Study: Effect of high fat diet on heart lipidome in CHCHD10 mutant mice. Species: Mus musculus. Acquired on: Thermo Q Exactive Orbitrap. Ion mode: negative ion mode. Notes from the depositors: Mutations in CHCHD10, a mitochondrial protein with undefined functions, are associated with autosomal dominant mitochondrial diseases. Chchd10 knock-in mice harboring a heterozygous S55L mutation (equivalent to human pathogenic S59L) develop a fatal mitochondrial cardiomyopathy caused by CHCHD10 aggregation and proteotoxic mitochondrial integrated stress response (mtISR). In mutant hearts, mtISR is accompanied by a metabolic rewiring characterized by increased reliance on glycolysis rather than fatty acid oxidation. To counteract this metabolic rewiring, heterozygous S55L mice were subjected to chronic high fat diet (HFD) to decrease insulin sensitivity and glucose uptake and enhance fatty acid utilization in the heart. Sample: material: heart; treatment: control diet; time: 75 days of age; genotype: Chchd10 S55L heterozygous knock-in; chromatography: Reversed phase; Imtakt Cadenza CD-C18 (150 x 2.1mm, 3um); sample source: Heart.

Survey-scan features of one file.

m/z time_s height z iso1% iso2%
293.1758 1003 3.7e5 - - -
221.2670 1003 1.8e5 - - -
732.4958 1004 4.2e5 - - -
884.8550 1004 4.1e5 - - -
842.5469 1004 3.9e5 - - -
890.5655 1004 3.9e5 - - -
1015.5092 1004 3.5e5 - - -
1194.7564 1004 2.2e5 - - -
969.5104 1005 3.3e5 - - -
886.2270 1005 2.8e5 - - -
1026.4760 1005 2.4e5 - - -
339.1992 1007 3.7e5 - - -
880.5986 1007 3.3e5 - - -
985.4757 1007 2.9e5 - - -
697.4800 1007 2.6e5 - - -
205.1478 1007 1.0e5 - - -
634.8819 1008 1.1e5 - - -
231.9312 1009 4.4e5 - - -
825.5058 1009 2.4e5 - - -
822.5306 1009 2.3e5 - - -
846.4693 1010 1.7e5 - - -
1466.9715 1011 1.6e5 - - -
585.3282 1012 3.7e5 - - -
758.5123 1012 3.4e5 1 44 -
693.9970 1013 3.0e5 - - -
1219.7683 1013 2.5e5 - - -
726.5086 1013 2.5e5 - - -
786.5649 1015 1.6e5 - - -
1366.9756 1016 2.5e5 - - -
774.5473 1017 2.9e5 - - -
1584.1200 1017 2.9e5 1 83 -
932.5197 1017 2.7e5 - - -
279.2321 1017 1.1e5 - - -
772.5286 1018 3.7e5 - - -
200.8933 1018 3.1e5 - - -
803.1759 1018 2.5e5 - - -
200.5192 1018 1.1e5 - - -
699.4960 1019 4.6e5 - - -
801.9628 1019 3.9e5 1 50 -
200.7680 1019 1.2e5 - - -
